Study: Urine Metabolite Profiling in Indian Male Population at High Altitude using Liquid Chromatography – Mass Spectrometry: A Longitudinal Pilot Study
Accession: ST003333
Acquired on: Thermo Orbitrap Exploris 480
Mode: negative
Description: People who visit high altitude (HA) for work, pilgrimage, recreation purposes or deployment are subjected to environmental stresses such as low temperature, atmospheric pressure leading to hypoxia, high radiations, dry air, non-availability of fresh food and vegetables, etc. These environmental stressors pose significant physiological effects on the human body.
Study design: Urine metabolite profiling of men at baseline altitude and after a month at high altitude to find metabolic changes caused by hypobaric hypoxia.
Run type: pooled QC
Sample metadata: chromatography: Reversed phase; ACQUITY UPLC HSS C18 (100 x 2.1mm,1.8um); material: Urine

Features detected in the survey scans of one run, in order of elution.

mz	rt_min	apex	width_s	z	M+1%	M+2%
101.934	10.98	4.7e6	29	1	7	-
199.804	11.00	1.3e7	12	-	-	-
135.895	11.00	5.3e6	5	-	-	-
128.035	11.00	3.2e6	6	-	-	-
168.989	11.08	1.2e7	11	-	-	-
116.928	11.09	5.0e6	4	-	-	-
128.035	11.11	3.7e6	11	-	-	-
132.923	11.13	3.7e6	36	-	-	-
112.985	11.13	3.4e6	8	-	-	-
136.891	11.14	1.2e7	5	-	-	-
168.989	11.14	1.2e7	16	-	-	-
199.804	11.14	1.1e7	34	-	-	-
116.928	11.14	5.1e6	4	-	-	-
135.895	11.14	4.9e6	9	-	-	-
153.868	11.16	5.2e6	9	-	-	-
115.921	11.19	1.6e7	14	-	-	-
101.934	11.21	4.1e6	16	-	-	-
112.985	11.21	3.3e6	5	-	-	-
155.865	11.21	3.1e6	15	-	-	-
144.923	11.22	7.4e6	13	-	-	-
136.891	11.24	1.2e7	20	-	-	-
135.895	11.27	4.2e6	19	-	-	-
153.868	11.27	4.1e6	6	-	-	-
115.921	11.35	1.5e7	7	-	-	-
101.934	11.37	4.2e6	7	-	-	-
132.923	11.37	3.1e6	23	-	-	-
128.035	11.42	3.4e6	12	-	-	-
115.921	11.50	1.5e7	15	-	-	-
195.810	11.50	1.2e7	18	-	-	-
128.035	11.50	3.2e6	19	-	-	-
168.989	11.53	1.2e7	19	-	-	-
112.986	11.61	3.8e6	29	-	-	-
119.035	11.61	2.6e6	5	-	-	-
116.928	11.64	4.4e6	23	-	-	-
144.923	11.66	6.2e6	26	-	-	-
135.895	11.68	2.9e6	12	-	-	-
115.921	11.76	1.3e7	14	-	-	-
168.989	11.80	1.0e7	18	-	-	-
112.986	11.82	3.9e6	10	-	-	-
128.035	11.82	3.1e6	10	-	-	-
195.810	11.87	1.1e7	43	-	-	-
199.804	11.87	7.5e6	36	-	-	-
135.895	11.87	3.1e6	11	-	-	-
101.934	11.89	3.3e6	11	-	-	-
132.923	11.89	2.6e6	28	-	-	-
112.986	11.93	4.0e6	12	-	-	-
116.928	12.02	3.8e6	4	-	-	-
168.989	12.03	9.4e6	15	-	-	-
101.934	12.03	2.9e6	7	-	-	-
134.894	12.05	2.1e7	6	-	-	-
115.921	12.05	1.2e7	20	-	-	-
112.986	12.08	4.1e6	23	-	-	-
136.891	12.13	7.3e6	14	-	-	-
135.895	12.13	2.5e6	14	-	-	-
144.923	12.15	5.6e6	11	-	-	-
208.072	12.19	4.2e6	60	-	-	-
128.035	12.21	3.0e6	15	-	-	-
134.894	12.26	1.9e7	17	-	-	-
112.986	12.26	4.4e6	6	-	-	-
208.072	12.37	3.9e6	13	-	-	-
115.921	12.39	1.1e7	18	-	-	-
168.989	12.39	7.3e6	8	-	-	-
116.928	12.39	3.9e6	16	-	-	-
112.986	12.40	4.1e6	7	-	-	-
194.057	12.40	2.6e6	33	-	-	-
128.035	12.42	2.7e6	13	-	-	-
199.804	12.47	5.2e6	16	-	-	-
208.072	12.50	4.4e6	7	-	-	-
112.986	12.55	4.2e6	10	-	-	-
195.810	12.57	7.0e6	4	-	-	-
144.923	12.62	5.0e6	19	-	-	-
116.928	12.62	3.5e6	8	-	-	-
199.804	12.65	5.7e6	25	-	-	-
195.810	12.70	7.9e6	9	-	-	-
115.921	12.71	1.1e7	19	-	-	-
128.035	12.73	2.8e6	11	-	-	-
112.986	12.76	4.1e6	13	-	-	-
116.928	12.78	3.4e6	10	-	-	-
195.810	12.81	7.8e6	6	-	-	-
134.895	12.86	1.5e7	6	-	-	-
208.072	12.86	4.3e6	25	-	-	-
168.989	12.88	5.4e6	9	-	-	-
101.934	12.88	2.7e6	10	-	-	-
195.810	12.89	6.9e6	5	-	-	-
116.928	12.91	3.4e6	22	-	-	-
144.923	12.97	4.4e6	6	-	-	-
115.921	12.99	1.0e7	4	-	-	-
134.895	13.01	1.4e7	8	-	-	-
101.934	13.01	2.7e6	8	-	-	-
195.810	13.02	6.8e6	11	-	-	-
168.989	13.04	4.7e6	5	-	-	-
208.072	13.07	4.3e6	6	-	-	-
128.035	13.09	2.6e6	11	-	-	-
112.986	13.10	4.5e6	13	-	-	-
115.921	13.12	9.5e6	6	-	-	-
144.923	13.15	4.2e6	8	-	-	-
115.921	13.18	1.0e7	11	-	-	-
101.934	13.18	2.7e6	48	-	-	-
195.810	13.20	6.5e6	9	-	-	-
166.062	13.20	2.6e6	70	-	-	-
